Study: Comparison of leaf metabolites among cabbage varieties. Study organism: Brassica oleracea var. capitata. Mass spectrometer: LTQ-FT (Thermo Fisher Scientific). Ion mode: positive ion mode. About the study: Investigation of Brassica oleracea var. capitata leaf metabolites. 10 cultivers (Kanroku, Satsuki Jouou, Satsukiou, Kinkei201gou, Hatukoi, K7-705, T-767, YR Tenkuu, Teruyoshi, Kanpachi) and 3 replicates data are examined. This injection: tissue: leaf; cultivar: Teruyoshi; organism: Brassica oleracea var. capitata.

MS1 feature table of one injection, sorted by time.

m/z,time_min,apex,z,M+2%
1279.559,0.16,3.7e3,-,-
377.032,0.16,1.5e3,-,-
308.009,0.19,3.2e3,-,-
236.184,0.21,3.4e4,-,-
1102.564,0.21,2.3e3,-,-
1115.524,0.25,3.8e3,-,-
310.012,0.25,1.3e3,-,-
1119.692,0.28,2.7e3,-,-
311.002,0.31,2.2e4,-,-
1233.551,0.36,4.0e3,-,-
1101.615,0.39,8.9e3,-,-
1123.050,0.39,3.3e3,-,-
1114.518,0.39,2.5e3,-,-
1103.638,0.44,2.4e3,-,-
1217.643,0.44,1.7e3,-,-
1218.469,0.49,3.3e3,-,-
1123.795,0.49,2.7e3,-,-
236.184,0.51,3.0e4,-,-
810.340,0.51,9.4e3,-,-
609.229,0.54,4.6e3,-,-
642.274,0.54,2.9e3,-,-
1337.879,0.57,3.4e3,-,-
223.538,0.57,2.8e3,-,-
1125.761,0.57,2.7e3,-,-
1124.800,0.57,1.9e3,-,-
1125.612,0.59,4.8e3,-,-
843.411,0.59,1.9e3,-,-
1217.606,0.62,2.4e3,-,-
236.182,0.65,9.1e3,-,-
310.995,0.65,3.3e3,-,-
611.310,0.65,2.8e3,-,-
607.241,0.65,2.4e3,-,-
986.308,0.67,2.8e3,-,-
311.001,0.72,2.9e4,-,-
821.865,0.72,2.2e3,-,-
265.954,0.74,2.0e4,-,-
267.945,0.74,2.5e3,-,-
1103.639,0.74,2.4e3,-,-
311.002,0.77,3.0e4,-,-
1101.557,0.77,2.9e3,1,-
1123.796,0.77,2.9e3,-,-
380.032,0.80,1.2e4,-,-
810.340,0.80,1.1e4,2,-
540.612,0.80,1.0e4,-,-
1101.632,0.80,9.4e3,-,-
309.986,0.80,4.9e3,-,-
609.219,0.80,3.5e3,-,-
267.951,0.82,1.6e4,-,-
1127.695,0.82,2.5e3,-,-
235.179,0.88,2.8e4,-,-
312.999,0.91,7.4e3,-,-
1080.222,0.91,2.3e3,-,-
1101.615,0.98,8.8e3,-,-
223.534,0.98,3.1e3,-,-
236.184,1.00,3.2e4,-,-
986.310,1.00,3.3e3,-,-
1219.485,1.00,2.1e3,-,-
311.001,1.03,2.8e4,-,-
1103.617,1.03,2.4e3,-,-
235.179,1.06,3.1e4,-,-
818.397,1.06,4.5e3,-,-
611.275,1.06,3.3e3,-,-
378.028,1.09,4.4e3,-,-
223.532,1.09,3.0e3,-,-
818.869,1.09,2.2e3,-,-
381.036,1.11,3.0e3,-,-
265.954,1.14,2.8e4,-,-
310.002,1.14,2.1e4,-,-
377.042,1.14,1.1e4,-,-
309.986,1.14,6.5e3,-,-
310.004,1.14,5.3e3,-,-
829.392,1.14,4.2e3,-,-
1102.558,1.14,2.2e3,-,-
267.951,1.18,3.1e4,-,-
540.612,1.18,1.7e4,-,-
810.339,1.18,1.2e4,-,-
307.989,1.18,7.2e3,-,-
1115.521,1.18,4.9e3,-,-
310.007,1.18,2.8e3,-,-
611.310,1.18,2.6e3,-,-
821.389,1.24,2.8e3,-,-
1105.717,1.24,1.7e3,-,-
812.404,1.27,3.7e3,-,-
1080.889,1.32,9.5e3,-,-
379.038,1.32,7.2e3,1,-
313.992,1.32,6.0e3,-,-
1218.463,1.32,3.8e3,-,-
308.010,1.32,3.2e3,-,-
380.032,1.42,1.9e4,-,-
609.230,1.42,7.7e3,-,-
829.390,1.42,6.7e3,-,-
309.986,1.42,5.5e3,-,-
223.532,1.42,3.0e3,-,-
811.942,1.42,2.8e3,-,-
235.179,1.50,2.8e4,-,-
1101.618,1.50,1.1e4,-,-
223.535,1.50,5.9e3,-,-
380.023,1.50,1.9e3,-,-
1360.765,1.65,2.7e4,2,-
1115.056,1.65,2.6e4,1,-
834.411,1.65,1.9e4,2,-
641.272,1.65,1.9e4,-,-
1101.633,1.65,1.8e4,1,24
269.948,1.65,1.3e4,-,-
1080.557,1.65,1.2e4,-,-
379.038,1.65,9.3e3,-,-
313.992,1.65,8.7e3,-,-
1120.730,1.65,7.3e3,-,-
818.398,1.65,7.2e3,-,-
1123.533,1.65,6.6e3,1,-
1361.212,1.65,6.6e3,-,-
608.275,1.65,5.6e3,-,-
1218.524,1.65,5.2e3,-,-
308.977,1.65,5.1e3,-,-
1279.562,1.65,5.0e3,-,-
1101.556,1.65,4.5e3,1,-
1081.224,1.65,4.5e3,-,-
1107.707,1.65,3.9e3,-,-
1114.523,1.65,3.4e3,2,-
610.320,1.65,3.2e3,-,-
1123.053,1.65,2.8e3,-,-
1123.720,1.68,2.0e4,-,-
657.266,1.68,7.9e3,-,-
829.893,1.68,5.8e3,-,-
611.300,1.68,3.7e3,-,-
265.955,1.70,1.8e4,1,-
1125.762,1.70,2.6e3,-,-
1124.801,1.70,1.9e3,-,-
267.945,1.73,3.6e3,-,-
235.183,1.76,1.9e4,-,-
236.184,1.78,3.5e4,-,-
269.948,1.78,6.4e3,-,-
223.536,1.78,4.1e3,-,-
1234.554,1.78,3.0e3,-,-
625.254,1.78,2.8e3,-,-
818.940,1.78,2.6e3,-,-
1102.618,1.81,6.2e3,-,-
819.919,1.81,4.6e3,-,-
818.366,1.81,4.2e3,-,-
611.276,1.81,3.9e3,-,-
821.893,1.81,3.6e3,-,-
310.009,1.81,2.3e3,-,-
822.411,1.88,5.1e3,-,-
235.186,1.88,2.8e3,-,-
1219.475,1.88,1.6e3,-,-
235.179,1.91,3.1e4,-,-
377.036,1.91,2.6e3,-,-
265.952,1.99,4.0e3,-,-
236.184,2.07,3.3e4,-,-
309.004,2.07,3.0e4,-,-
267.951,2.07,2.4e4,-,-
307.989,2.07,4.8e3,-,-
269.948,2.11,5.6e3,-,-
1123.055,2.11,3.6e3,-,-
818.898,2.11,2.9e3,-,-
1125.761,2.11,2.8e3,-,-
1107.708,2.11,2.5e3,-,-
1119.655,2.11,2.2e3,-,-
1126.548,2.14,4.1e3,-,-
311.999,2.19,5.6e3,-,-
265.958,2.19,1.2e3,-,-
1125.613,2.22,5.8e3,-,-
609.229,2.22,5.7e3,-,-
819.919,2.22,2.3e3,-,-
376.032,2.25,4.8e3,-,-
829.894,2.25,4.6e3,-,-
1233.549,2.25,4.5e3,-,-
378.028,2.25,2.4e3,-,-
810.437,2.27,3.2e4,2,-
267.951,2.27,3.1e4,-,-
609.238,2.27,3.0e4,-,-
1360.765,2.27,2.5e4,-,-
540.613,2.27,2.4e4,-,-
810.339,2.27,2.2e4,2,-
380.032,2.27,2.0e4,1,-
1362.269,2.27,1.7e4,-,-
810.957,2.27,1.4e4,-,-
819.418,2.27,1.3e4,-,-
377.041,2.27,1.1e4,-,-
1362.770,2.27,1.0e4,-,-
309.986,2.27,8.2e3,-,-
541.282,2.27,8.0e3,-,-
579.271,2.27,7.6e3,-,-
811.458,2.27,6.9e3,-,-
378.040,2.27,6.6e3,-,-
1220.568,2.27,5.6e3,-,-
810.476,2.27,5.1e3,3,-
1123.794,2.27,5.0e3,-,-
1080.221,2.27,4.9e3,-,-
835.414,2.27,4.8e3,-,-
642.275,2.27,4.0e3,-,-
1125.655,2.27,3.7e3,-,-
810.979,2.27,3.6e3,-,-
1280.558,2.27,3.5e3,-,-
611.268,2.27,3.3e3,-,-
1217.604,2.27,2.9e3,-,-
611.309,2.27,2.6e3,-,-
1123.720,2.30,1.9e4,-,-
1218.475,2.30,2.4e3,-,-
1101.811,2.30,2.0e3,-,-
1115.527,2.34,3.2e3,-,-
235.183,2.37,2.0e4,-,-
235.185,2.42,3.5e3,-,-
1127.691,2.42,2.4e3,-,-
1254.539,2.42,2.3e3,-,-
235.176,2.45,2.7e4,-,-
1101.616,2.45,1.5e4,1,-
1104.708,2.45,1.1e4,-,-
311.988,2.45,1.1e4,-,-
313.991,2.45,9.2e3,-,-
821.390,2.45,5.6e3,-,-
834.365,2.45,3.5e3,-,-
811.943,2.45,3.2e3,-,-
1124.799,2.45,3.1e3,-,-
1280.549,2.45,2.6e3,-,-
380.023,2.45,2.5e3,-,-
265.954,2.48,3.1e4,-,-
267.951,2.48,3.1e4,-,-
811.401,2.48,2.6e4,1,-
1114.554,2.48,2.1e4,-,-
380.032,2.48,1.7e4,-,-
812.419,2.48,1.6e4,-,-
834.409,2.48,1.1e4,2,-
269.948,2.48,7.2e3,-,-
308.977,2.48,4.8e3,-,-
311.006,2.48,3.9e3,-,-
1118.654,2.48,3.7e3,-,-
223.533,2.48,3.3e3,-,-
380.042,2.48,2.7e3,-,-
310.008,2.48,2.3e3,-,-
1123.504,2.48,1.9e3,-,-
236.184,2.50,3.7e4,-,-
810.337,2.50,1.8e4,2,-
540.947,2.50,1.7e4,-,-
308.009,2.50,3.8e3,-,-
1103.639,2.50,3.2e3,-,-
376.046,2.50,2.9e3,-,-
1102.558,2.53,2.5e3,-,-
312.991,2.53,1.8e3,-,-
810.341,2.57,1.4e4,2,-
379.039,2.57,9.1e3,1,-
313.992,2.57,5.1e3,-,-
1218.518,2.57,4.3e3,-,-
812.924,2.57,3.7e3,-,-
378.044,2.57,3.7e3,-,-
1419.195,2.57,3.1e3,-,-
312.005,2.57,3.0e3,-,-
984.313,2.60,2.5e3,-,-
1217.605,2.63,2.9e3,-,-
625.290,2.65,1.8e3,-,-
223.535,2.68,1.9e3,-,-
1080.219,2.71,3.6e3,-,-
843.406,2.71,1.9e3,-,-
269.948,2.81,4.7e3,-,-
312.998,2.86,1.1e4,-,-
265.954,2.94,2.4e4,-,-
1081.225,2.94,5.7e3,-,-
1217.519,2.94,4.1e3,-,-
550.828,2.94,3.6e3,-,-
308.012,2.94,2.1e3,-,-
818.414,2.97,3.7e4,1,-
380.032,2.97,1.7e4,-,-
311.992,2.97,1.7e4,-,-
810.842,2.97,1.1e4,-,-
612.289,2.97,1.0e4,-,-
834.909,2.97,8.9e3,-,-
269.948,2.97,7.7e3,-,-
308.997,2.97,6.4e3,-,-
309.986,2.97,5.3e3,-,-
308.977,2.97,4.4e3,-,-
1233.551,2.97,3.6e3,-,-
1103.622,2.97,2.8e3,-,-
609.341,2.97,2.4e3,-,-
810.980,2.97,2.2e3,-,-
811.375,2.99,3.2e4,-,-
1360.761,2.99,2.7e4,1,-
540.612,2.99,2.4e4,3,-
810.454,2.99,1.6e4,2,-
379.038,2.99,1.0e4,-,-
657.265,2.99,9.9e3,-,-
267.948,2.99,9.6e3,-,-
611.262,2.99,7.1e3,-,-
818.898,2.99,6.9e3,-,-
819.916,2.99,6.0e3,-,-
818.368,2.99,5.8e3,2,-
829.889,2.99,5.8e3,-,-
1102.772,2.99,5.6e3,-,-
306.980,2.99,4.8e3,-,-
609.324,2.99,4.3e3,-,-
642.275,2.99,3.8e3,-,-
1118.653,2.99,3.7e3,-,-
812.914,2.99,3.6e3,-,-
1218.473,2.99,3.5e3,-,-
811.942,2.99,3.3e3,-,-
1279.557,2.99,3.2e3,-,-
1123.829,2.99,3.1e3,-,-
811.724,2.99,2.4e3,-,-
1124.721,3.12,1.2e4,-,-
1123.793,3.12,3.1e3,-,-
631.263,3.12,2.9e3,-,-
269.948,3.15,7.2e3,-,-
307.989,3.15,6.6e3,-,-
1419.188,3.15,2.8e3,-,-
818.938,3.15,2.6e3,-,-
1361.661,3.15,2.2e3,-,-
1114.485,3.15,2.0e3,2,-
311.001,3.17,3.3e4,-,-
267.951,3.17,2.6e4,-,-
380.032,3.17,1.3e4,-,-
309.008,3.17,2.7e3,-,-
1080.890,3.20,8.9e3,-,-
1116.556,3.20,3.2e3,-,-
236.184,3.23,2.6e4,-,-
986.308,3.27,3.8e3,-,-
1233.549,3.27,3.2e3,-,-
223.533,3.27,3.1e3,-,-
613.276,3.30,3.0e3,-,-
1127.692,3.30,3.0e3,-,-
1119.656,3.30,3.0e3,-,-
1123.719,3.32,1.7e4,-,-
608.266,3.35,4.5e3,-,-
540.613,3.38,2.2e4,3,-
810.455,3.38,1.5e4,-,-
818.397,3.38,1.0e4,-,-
269.948,3.38,7.8e3,-,-
609.229,3.38,6.6e3,-,-
811.343,3.38,6.0e3,-,-
811.941,3.38,5.3e3,-,-
1217.470,3.38,5.0e3,-,-
1114.520,3.38,4.2e3,2,-
810.476,3.38,4.0e3,2,-
1280.559,3.38,3.9e3,-,-
609.221,3.38,3.8e3,-,-
1123.051,3.38,3.5e3,-,-
265.949,3.38,3.4e3,-,-
1103.639,3.38,3.3e3,-,-
1125.764,3.38,2.9e3,-,-
1114.984,3.38,2.7e3,-,-
843.437,3.38,2.4e3,-,-
1118.765,3.38,2.1e3,-,-
265.956,3.38,2.1e3,-,-
308.012,3.38,1.5e3,-,-
267.951,3.40,3.5e4,-,-
380.032,3.40,1.8e4,-,-
812.422,3.40,1.5e4,-,-
307.989,3.40,1.0e4,-,-
834.409,3.40,1.0e4,2,-
822.411,3.40,7.4e3,-,-
1102.618,3.40,6.8e3,-,-
821.391,3.40,5.6e3,1,-
1081.222,3.40,5.5e3,-,-
818.899,3.40,4.7e3,-,-
818.367,3.40,4.3e3,-,-
1265.541,3.40,4.1e3,-,-
1081.556,3.40,3.3e3,-,-
641.289,3.40,3.1e3,-,-
821.892,3.40,2.6e3,2,-
1124.510,3.40,2.5e3,-,-
1139.579,3.40,2.5e3,-,-
1124.799,3.40,2.3e3,-,-
312.992,3.40,2.2e3,-,-
1360.763,3.43,2.0e4,-,-
1362.267,3.43,1.5e4,-,-
265.952,3.43,5.7e3,-,-
611.267,3.43,3.4e3,-,-
223.536,3.43,2.9e3,-,-
1218.649,3.43,2.9e3,-,-
810.300,3.43,2.2e3,-,-
1124.444,3.43,2.0e3,-,-
1123.829,3.43,1.8e3,-,-
609.238,3.46,2.5e4,-,-
810.340,3.46,1.7e4,2,-
1125.728,3.46,4.5e3,-,-
1217.519,3.46,4.3e3,-,-
819.918,3.46,3.6e3,-,-
378.028,3.46,3.3e3,-,-
307.984,3.46,2.7e3,-,-
1102.559,3.46,2.1e3,-,-
829.890,3.50,3.5e3,-,-
310.009,3.50,3.4e3,-,-
376.046,3.50,3.3e3,-,-
611.310,3.50,2.6e3,-,-
608.239,3.50,1.7e3,-,-
1123.795,3.53,2.5e3,-,-
818.375,3.56,1.8e3,-,-
641.259,3.61,1.5e3,-,-
235.163,3.61,1.1e3,-,-
1081.222,3.64,2.5e3,-,-
308.998,3.64,1.8e3,-,-
1218.522,3.67,4.2e3,-,-
380.038,3.67,1.8e3,-,-
1123.534,3.69,6.4e3,-,-
844.459,3.74,4.5e3,-,-
810.980,3.74,1.9e3,-,-
309.005,3.79,2.2e4,-,-
223.536,3.79,4.1e3,-,-
1419.697,3.79,2.3e3,-,-
1123.825,3.79,2.2e3,-,-
265.954,3.82,2.8e4,-,-
267.951,3.82,2.2e4,-,-
